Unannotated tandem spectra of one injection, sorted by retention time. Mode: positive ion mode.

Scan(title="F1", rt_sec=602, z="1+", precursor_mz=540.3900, ms2=[(104.1067, 44), (105.1100, 14), (184.0732, 100), (185.0767, 38), (186.0774, 24), (522.3817, 13), (540.3928, 29)])

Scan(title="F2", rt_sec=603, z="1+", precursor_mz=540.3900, ms2=[(184.1025, 25), (185.0567, 9), (186.0657, 4), (520.4792, 5), (521.4215, 48), (522.3823, 100), (523.3167, 2)])

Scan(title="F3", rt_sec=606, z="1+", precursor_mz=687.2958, ms2=[(198.9920, 19), (239.0466, 2), (331.0857, 23), (387.1483, 63), (519.1093, 14), (575.1716, 75), (631.2339, 100), (687.2966, 23)])

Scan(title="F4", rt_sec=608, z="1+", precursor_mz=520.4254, ms2=[(163.0228, 2), (430.3320, 3), (434.9712, 4), (461.2266, 100), (462.2758, 15), (484.1897, 4), (485.1526, 2), (488.5417, 3), (492.5322, 2), (501.4891, 2), (502.5811, 15), (503.3266, 51)])

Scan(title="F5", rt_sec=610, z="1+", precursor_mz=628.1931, ms2=[(206.9239, 16), (223.0790, 46), (225.1171, 5), (355.1348, 20), (371.0506, 100), (389.1870, 6), (415.2297, 20), (445.1374, 37), (543.0115, 9), (568.4085, 8), (569.4611, 6), (570.2107, 7), (584.4277, 8), (592.2372, 14), (593.0756, 40), (609.7496, 9), (610.5988, 33), (611.5181, 73)])

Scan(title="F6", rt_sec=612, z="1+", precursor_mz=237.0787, ms2=[(104.1199, 58), (127.1280, 9), (133.1492, 5), (151.1621, 6), (159.1521, 8), (160.0811, 3), (160.9274, 3), (171.1141, 7), (172.2070, 17), (173.1893, 4), (175.1301, 3), (177.0696, 18), (191.1753, 12), (196.1348, 5), (201.2224, 25), (209.0846, 13), (219.1791, 100), (219.9405, 3)])

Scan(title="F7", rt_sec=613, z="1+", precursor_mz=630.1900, ms2=[(207.1163, 21), (223.1713, 40), (224.0947, 14), (225.1127, 26), (318.7167, 26), (371.2188, 55), (372.1957, 70), (373.1173, 100), (391.2357, 16), (445.0421, 16), (446.0952, 13), (447.1348, 61), (448.1933, 15), (513.9949, 20), (545.2838, 26), (574.5306, 12), (586.0459, 18), (595.2140, 31)])

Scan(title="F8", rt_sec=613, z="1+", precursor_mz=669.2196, ms2=[(151.0716, 3), (181.0257, 14), (192.1500, 4), (236.0295, 3), (245.0923, 5), (283.1095, 7), (293.8969, 3), (297.1197, 4), (313.1196, 30), (326.8763, 3), (353.1883, 3), (369.1821, 100), (383.1988, 3), (481.5597, 3), (539.7996, 3), (549.5394, 3), (557.2062, 46), (613.2683, 83)])

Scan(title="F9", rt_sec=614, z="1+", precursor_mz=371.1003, ms2=[(149.0448, 10), (266.9987, 98), (268.9775, 4), (281.0511, 18), (285.0093, 98), (299.0615, 6), (310.3089, 2), (339.0371, 4), (355.0698, 100)])

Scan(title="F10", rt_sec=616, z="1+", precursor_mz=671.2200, ms2=[(186.0376, 12), (355.1752, 12), (425.1950, 10), (439.4922, 20), (449.0087, 13), (502.6867, 8), (519.1165, 16), (551.5762, 10), (558.2065, 11), (611.4733, 20), (612.6797, 37), (614.1194, 100), (615.1628, 64), (635.2128, 21), (639.6198, 15), (653.0956, 43), (654.3983, 13), (661.9410, 29)])

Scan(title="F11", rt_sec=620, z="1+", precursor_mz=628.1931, ms2=[(183.9719, 6), (207.1148, 5), (223.1326, 34), (241.1218, 2), (295.2391, 4), (355.2371, 14), (371.0868, 100), (389.2780, 7), (415.2736, 4), (429.1056, 3), (445.1665, 32), (519.0435, 4), (542.9492, 3), (568.4073, 8), (593.1890, 38), (609.3699, 5), (610.8970, 16), (611.6942, 3)])

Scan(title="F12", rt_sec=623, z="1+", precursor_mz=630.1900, ms2=[(206.9729, 19), (223.0435, 60), (335.2216, 23), (357.0518, 20), (371.0424, 59), (373.4540, 51), (377.3130, 16), (429.1847, 25), (445.9186, 30), (447.1972, 33), (545.0674, 27), (568.7693, 21), (570.2076, 24), (594.1716, 49), (595.1295, 100), (607.0016, 41), (613.3900, 36), (624.0457, 15)])

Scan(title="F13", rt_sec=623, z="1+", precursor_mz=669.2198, ms2=[(102.0688, 4), (110.8731, 4), (181.0257, 21), (214.9837, 5), (219.9490, 4), (245.0946, 6), (281.8857, 4), (283.1095, 7), (308.9068, 4), (313.1194, 24), (369.1824, 100), (381.9496, 4), (448.9604, 5), (472.3028, 4), (546.2823, 5), (557.2064, 47), (613.2677, 92), (625.5620, 5)])

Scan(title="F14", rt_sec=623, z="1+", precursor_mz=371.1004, ms2=[(149.0443, 6), (266.9986, 100), (268.9783, 4), (281.0507, 13), (285.0092, 93), (299.0611, 6), (311.2939, 9), (339.0361, 4), (355.0696, 98)])

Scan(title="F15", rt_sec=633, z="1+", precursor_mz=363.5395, ms2=[(90.1260, 100), (110.1497, 16), (162.2127, 12), (172.1927, 13), (205.7647, 13), (206.1632, 11), (298.6833, 11)])

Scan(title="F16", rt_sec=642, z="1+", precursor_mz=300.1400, ms2=[(168.0974, 6), (199.1041, 3), (200.1564, 4), (215.0155, 14), (219.0221, 4), (223.1683, 3), (224.2535, 3), (240.0634, 4), (240.9494, 4), (242.2887, 3), (243.1242, 4), (254.1378, 4), (257.2708, 4), (258.9312, 4), (274.1987, 5), (276.9763, 3), (282.2569, 40), (283.2353, 100)])

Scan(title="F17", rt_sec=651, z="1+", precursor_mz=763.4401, ms2=[(95.0261, 6), (209.0113, 5), (254.2070, 6), (282.9066, 7), (291.0308, 6), (323.7123, 6), (453.9908, 6), (495.1941, 9), (511.3531, 6), (561.6904, 6), (579.3792, 11), (598.6116, 6), (652.5126, 6), (656.1420, 9), (761.9281, 9), (763.4373, 100)])

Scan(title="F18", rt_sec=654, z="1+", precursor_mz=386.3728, ms2=[(183.8509, 20), (211.0806, 18), (237.2095, 19), (312.2203, 27), (314.8677, 17), (326.4053, 15), (329.2309, 25), (333.1926, 14), (343.7828, 30), (344.7381, 19), (348.3339, 16), (350.3185, 36), (351.1273, 23), (356.2671, 33), (363.3484, 16), (368.2085, 47), (369.2314, 100), (382.4438, 30)])

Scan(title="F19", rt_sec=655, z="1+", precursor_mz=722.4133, ms2=[(213.1385, 3), (532.2504, 58), (533.2439, 16), (654.6547, 1), (661.9487, 20), (662.9645, 4), (679.7599, 3), (680.8754, 1), (690.5103, 1), (704.5017, 4), (705.4230, 20), (722.4174, 100)])

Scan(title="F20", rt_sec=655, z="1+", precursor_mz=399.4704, ms2=[(115.0722, 100), (137.8474, 2), (143.0112, 3), (146.0922, 9), (199.0723, 20), (213.0544, 27), (214.0570, 5), (252.8839, 2), (296.2932, 6), (299.1610, 4), (300.8327, 5), (303.9866, 3), (306.7793, 2), (353.3139, 4), (376.4574, 4)])

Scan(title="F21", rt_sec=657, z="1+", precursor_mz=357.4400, ms2=[(255.1198, 47), (283.1933, 19), (310.3336, 72), (311.2846, 100), (324.7401, 19), (339.2101, 94)])

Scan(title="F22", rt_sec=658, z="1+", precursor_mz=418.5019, ms2=[(98.9750, 3), (358.4447, 100), (376.4553, 18), (377.4579, 5)])

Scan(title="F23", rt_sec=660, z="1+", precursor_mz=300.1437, ms2=[(164.1791, 3), (199.1820, 3), (212.2546, 3), (232.1919, 2), (240.1134, 3), (241.0022, 4), (242.2044, 4), (256.9957, 3), (258.9106, 9), (264.2397, 3), (265.1528, 2), (283.3066, 100)])

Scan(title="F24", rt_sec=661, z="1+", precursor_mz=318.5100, ms2=[(95.1099, 100), (108.1219, 10), (112.1365, 10), (128.1381, 6)])

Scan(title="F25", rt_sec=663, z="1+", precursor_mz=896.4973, ms2=[(133.0839, 14), (134.0902, 47), (135.0963, 22), (163.1167, 71), (164.1228, 100), (192.1178, 13), (195.0416, 10), (373.3148, 25), (374.3207, 38), (440.1339, 14), (474.2612, 19), (475.2670, 11), (495.1904, 16), (496.1961, 19), (637.4080, 12), (648.4012, 26), (649.4081, 14), (686.3009, 35)])

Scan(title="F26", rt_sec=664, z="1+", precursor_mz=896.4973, ms2=[(373.2734, 19), (374.2787, 17), (401.2818, 27), (402.2542, 28), (439.0649, 8), (440.0903, 13), (474.2081, 7), (475.2473, 7), (495.1878, 53), (496.1610, 82), (497.1382, 20), (595.3046, 39), (596.3041, 55), (686.2720, 30), (769.5066, 56), (770.4670, 100), (840.3752, 9), (877.4777, 6)])

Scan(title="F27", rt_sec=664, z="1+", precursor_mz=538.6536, ms2=[(131.1117, 6), (132.0956, 42), (132.1179, 30), (146.1113, 57), (164.1441, 2), (205.1481, 2), (206.1546, 100), (207.1582, 3), (238.1808, 11)])

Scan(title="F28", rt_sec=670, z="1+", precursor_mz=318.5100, ms2=[(67.9984, 21), (110.1319, 100), (141.1370, 29), (169.0814, 15), (185.2203, 14), (271.3177, 22), (298.6842, 14), (309.7146, 18)])

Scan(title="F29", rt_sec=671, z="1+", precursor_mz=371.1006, ms2=[(149.0446, 7), (266.9987, 97), (268.9779, 4), (281.0508, 13), (285.0093, 94), (299.0619, 6), (339.0389, 5), (355.0697, 100)])

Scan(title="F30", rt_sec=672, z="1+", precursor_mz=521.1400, ms2=[(281.0168, 23), (282.0041, 9), (282.9999, 30), (299.0330, 3), (300.1249, 2), (301.1034, 5), (505.0018, 100)])

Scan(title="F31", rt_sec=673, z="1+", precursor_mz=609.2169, ms2=[(174.8964, 5), (280.8849, 4), (323.2249, 85), (324.2286, 100), (325.2314, 21), (341.2366, 11), (342.2381, 11), (422.0168, 4), (523.5143, 4), (586.7454, 4)])

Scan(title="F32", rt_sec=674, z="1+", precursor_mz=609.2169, ms2=[(323.2382, 93), (324.1940, 100), (325.2739, 19), (341.2563, 3), (342.2026, 3), (524.2117, 2), (549.7238, 4), (551.1951, 3), (566.4894, 2), (581.9885, 2), (591.2941, 6), (592.4510, 5)])

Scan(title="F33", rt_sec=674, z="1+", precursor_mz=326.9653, ms2=[(85.0605, 33), (89.0668, 68), (100.0836, 10), (129.0064, 14), (133.0475, 30), (155.0846, 16), (165.1674, 12), (177.0285, 37), (195.1875, 15), (215.0452, 100), (221.1696, 30), (239.1243, 12), (267.2029, 27), (271.1579, 12), (283.1060, 20), (290.0504, 18), (299.2441, 9), (309.2976, 86)])

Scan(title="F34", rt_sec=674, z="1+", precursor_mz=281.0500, ms2=[(73.0803, 5), (150.0566, 6), (164.9453, 4), (169.0464, 8), (205.0533, 8), (206.1009, 49), (207.0604, 100), (221.1580, 6), (222.1176, 6), (231.0558, 6), (239.2231, 14), (245.2153, 31), (251.8432, 7), (263.1357, 50), (264.3278, 19), (265.1181, 5), (267.0457, 16), (267.7549, 4)])

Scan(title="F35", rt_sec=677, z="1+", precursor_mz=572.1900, ms2=[(371.1707, 3), (372.9434, 15), (374.0570, 10), (375.1490, 17), (521.3107, 3), (522.2628, 11), (523.1937, 100), (537.0986, 4), (553.5850, 3), (554.7031, 6), (555.4621, 3), (563.1649, 7)])

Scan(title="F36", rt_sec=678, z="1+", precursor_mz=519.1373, ms2=[(147.0651, 22), (149.0448, 47), (221.0853, 9), (223.0644, 11), (239.0925, 6), (265.0090, 5), (281.0507, 100), (299.0611, 43), (326.9658, 22), (329.6918, 5), (341.0175, 11), (344.9766, 16), (359.0408, 4), (415.0354, 23), (438.1584, 4), (494.7965, 5)])

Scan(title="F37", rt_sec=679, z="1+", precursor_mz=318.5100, ms2=[(102.0396, 13), (110.1121, 37), (112.1245, 26), (124.1471, 30), (134.0919, 18), (149.1696, 20), (154.0649, 49), (169.0852, 12), (175.2102, 96), (222.2786, 37), (255.2612, 100), (262.2417, 17), (278.7092, 14), (315.6831, 22)])

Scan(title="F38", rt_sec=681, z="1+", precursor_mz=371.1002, ms2=[(129.0545, 4), (149.0443, 6), (153.9104, 2), (162.9769, 2), (202.9856, 3), (216.8897, 2), (221.1918, 2), (252.1450, 3), (252.8282, 2), (266.9987, 100), (268.9790, 4), (281.0514, 12), (285.0093, 90), (299.0613, 8), (305.1751, 2), (310.3119, 3), (339.0395, 4), (355.0697, 100)])

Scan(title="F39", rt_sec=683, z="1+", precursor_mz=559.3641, ms2=[(222.9973, 17), (224.0306, 24), (225.1225, 38), (226.0064, 18), (227.0752, 17), (290.1440, 10), (372.1906, 45), (373.0789, 39), (374.1194, 65), (447.2673, 12), (474.1079, 15), (499.1845, 39), (501.0764, 33), (503.1592, 22), (523.3317, 22), (540.3413, 12), (541.4395, 100), (542.4913, 30)])

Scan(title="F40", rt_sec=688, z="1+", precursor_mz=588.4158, ms2=[(305.1331, 12), (315.2245, 14), (501.3096, 31), (503.1199, 53), (506.3935, 12), (522.8292, 13), (528.3196, 27), (529.2669, 24), (530.2079, 30), (531.1552, 39), (545.5699, 16), (550.3152, 14), (552.0496, 54), (553.1425, 21), (569.4326, 25), (570.5049, 46), (571.4097, 100), (578.8903, 12)])

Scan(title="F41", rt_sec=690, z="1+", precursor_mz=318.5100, ms2=[(88.0972, 4), (89.9011, 5), (111.1385, 100), (126.1585, 10), (152.0127, 4), (176.2154, 6), (250.2741, 4), (257.9362, 7), (262.7643, 4), (296.1910, 5), (300.8482, 5), (309.7921, 5)])

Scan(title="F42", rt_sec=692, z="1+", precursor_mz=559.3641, ms2=[(473.7000, 2), (499.2155, 3), (501.0018, 5), (503.2121, 100), (504.1650, 4), (523.2008, 3), (540.4949, 4), (541.4435, 13), (542.4036, 5), (550.1336, 2), (559.3671, 10)])

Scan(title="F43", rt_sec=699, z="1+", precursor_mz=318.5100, ms2=[(79.0983, 62), (105.1007, 30), (110.1420, 44), (175.2228, 70), (185.2301, 26), (187.0802, 35), (192.2030, 100), (246.1931, 31), (259.2625, 22), (269.9198, 22), (271.2003, 85), (287.9777, 28), (290.9878, 23)])

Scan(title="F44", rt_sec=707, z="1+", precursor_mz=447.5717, ms2=[(105.0632, 6), (128.0908, 16), (147.0805, 100), (148.0610, 23), (149.0580, 2), (430.3882, 3)])

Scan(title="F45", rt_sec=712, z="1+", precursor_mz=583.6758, ms2=[(219.2491, 30), (224.9012, 9), (458.3351, 9), (493.4829, 10), (498.2924, 19), (499.1461, 15), (510.3024, 14), (523.1642, 30), (524.4457, 22), (525.4983, 100), (538.5291, 10), (547.1557, 10), (548.5333, 13), (551.6822, 38), (553.2239, 10), (565.5482, 50), (566.3943, 32), (567.0920, 9)])

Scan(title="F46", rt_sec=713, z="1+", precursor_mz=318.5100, ms2=[(95.1279, 96), (108.1486, 18), (109.1327, 8), (111.1443, 100), (112.1463, 7), (117.0489, 5), (121.0963, 4), (127.1238, 42), (206.1848, 5), (224.2511, 5), (233.1934, 7), (248.8404, 8), (270.3206, 8), (272.1719, 7), (276.1772, 5), (283.3524, 7), (300.0634, 14), (301.2883, 12)])

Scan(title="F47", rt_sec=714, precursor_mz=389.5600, ms2=[(89.0894, 100), (90.1134, 2), (106.1374, 4), (122.1519, 3)])

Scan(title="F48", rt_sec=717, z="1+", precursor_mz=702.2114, ms2=[(149.0444, 6), (181.8333, 3), (207.0316, 5), (223.0636, 26), (225.0437, 5), (245.0936, 5), (266.9990, 19), (281.0508, 33), (285.0088, 16), (299.0614, 16), (341.0173, 49), (355.0695, 100), (359.0284, 18), (371.1009, 7), (401.2062, 6), (402.2091, 6), (429.0860, 11), (517.0804, 3)])

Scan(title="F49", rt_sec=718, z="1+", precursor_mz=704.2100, ms2=[(223.0728, 12), (297.1243, 11), (299.1201, 12), (355.1084, 12), (356.1092, 9), (357.0045, 12), (371.1499, 30), (372.0017, 12), (373.0243, 29), (429.1173, 20), (430.0691, 10), (431.0714, 38), (445.0500, 29), (446.0518, 28), (447.0641, 75), (653.1324, 10), (668.1814, 14), (669.0522, 100)])

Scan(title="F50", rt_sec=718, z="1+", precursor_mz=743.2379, ms2=[(184.0605, 57), (312.1890, 34), (385.2444, 44), (524.3166, 32), (627.4575, 30), (657.5198, 50), (659.0804, 35), (671.2770, 36), (678.9948, 27), (682.4445, 29), (683.3499, 100), (684.6026, 54), (685.5869, 51), (687.4451, 53), (707.0446, 56), (724.9180, 39), (725.6740, 54), (726.4135, 51)])

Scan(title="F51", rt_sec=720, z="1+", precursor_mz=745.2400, ms2=[(313.3653, 32), (346.1983, 33), (355.0930, 35), (358.1959, 30), (374.9719, 43), (444.2698, 31), (448.9709, 38), (611.8049, 36), (659.6229, 27), (661.0628, 47), (684.8938, 60), (687.7660, 65), (689.4540, 95), (709.5847, 47), (719.7852, 37), (726.8626, 100), (727.5699, 44), (736.7137, 27)])

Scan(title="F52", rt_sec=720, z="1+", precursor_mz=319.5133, ms2=[(81.0870, 6), (95.1310, 23), (109.1451, 16), (111.1114, 15), (121.1226, 13), (123.1067, 8), (135.0836, 8), (137.1132, 10), (151.0725, 12), (165.2097, 12), (175.2078, 8), (191.2259, 12), (207.2464, 9), (217.1400, 7), (219.1911, 11), (221.0972, 7), (263.1820, 14), (301.2442, 100)])

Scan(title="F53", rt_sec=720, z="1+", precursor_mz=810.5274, ms2=[(182.0322, 4), (313.1195, 3), (314.1259, 8), (322.2242, 15), (369.1823, 12), (370.1886, 11), (454.3189, 3), (509.3765, 5), (510.3803, 100), (558.2120, 19), (614.2744, 48), (615.2807, 4), (670.3378, 30), (671.3431, 3)])

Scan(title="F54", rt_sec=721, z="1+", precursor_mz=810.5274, ms2=[(509.6555, 10), (510.3446, 100), (511.1315, 2), (614.2300, 7), (670.2748, 24), (671.2583, 2), (754.3978, 33)])

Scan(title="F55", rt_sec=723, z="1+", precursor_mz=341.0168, ms2=[(95.0853, 1), (285.2782, 1), (324.9860, 18), (326.9665, 1), (341.0172, 100)])

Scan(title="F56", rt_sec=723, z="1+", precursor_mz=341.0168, ms2=[(81.1126, 3), (109.0490, 10), (111.0713, 7), (123.1008, 7), (137.1728, 3), (165.1519, 4), (179.2100, 3), (211.1129, 3), (267.2873, 20), (281.2944, 4), (285.2382, 33), (299.1556, 5), (304.2093, 3), (305.3365, 4), (322.3270, 3), (323.2221, 7), (324.9524, 100), (325.9821, 35)])

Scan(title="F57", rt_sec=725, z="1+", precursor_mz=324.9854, ms2=[(111.0379, 10), (114.0671, 100), (195.1260, 6), (209.0253, 18), (232.0013, 7), (245.0545, 6), (259.1885, 6), (264.7843, 6), (266.9233, 22), (268.2321, 18), (280.2408, 13), (282.3094, 16), (283.2093, 19), (288.0710, 5), (297.2923, 9), (306.1580, 9), (307.2168, 59), (308.2466, 16)])

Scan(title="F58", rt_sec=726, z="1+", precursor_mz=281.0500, ms2=[(122.9971, 4), (150.0171, 4), (151.0691, 23), (163.1555, 4), (169.0480, 9), (189.9397, 6), (203.1765, 6), (205.1954, 17), (206.1170, 58), (207.1227, 88), (218.2229, 5), (221.0320, 9), (223.0536, 12), (235.7440, 4), (238.2557, 4), (245.2733, 35), (253.2176, 12), (263.2142, 100)])

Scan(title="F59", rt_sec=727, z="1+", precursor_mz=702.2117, ms2=[(149.0443, 7), (154.0739, 4), (207.0304, 7), (223.0634, 26), (225.0442, 9), (266.9971, 14), (281.0505, 27), (285.0094, 12), (299.0629, 13), (319.2870, 5), (341.0177, 40), (355.0697, 100), (359.0268, 19), (402.2194, 5), (429.0819, 8), (450.1533, 5), (592.3926, 5), (673.8970, 5)])

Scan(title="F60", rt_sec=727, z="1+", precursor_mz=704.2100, ms2=[(223.0888, 7), (297.0482, 8), (299.1548, 7), (355.1213, 7), (357.1063, 15), (371.1174, 16), (372.0713, 6), (373.0677, 20), (429.1209, 18), (430.1061, 10), (431.0702, 31), (445.1462, 29), (446.2090, 20), (447.1198, 53), (653.0874, 8), (667.4090, 10), (669.1452, 100), (686.9222, 7)])

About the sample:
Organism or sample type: Homo sapiens
Acquired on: LTQ Velos ETD
Material: cerebrospinal fluid
Method: LC-MS/MS lipidomics, positive mode
Clinical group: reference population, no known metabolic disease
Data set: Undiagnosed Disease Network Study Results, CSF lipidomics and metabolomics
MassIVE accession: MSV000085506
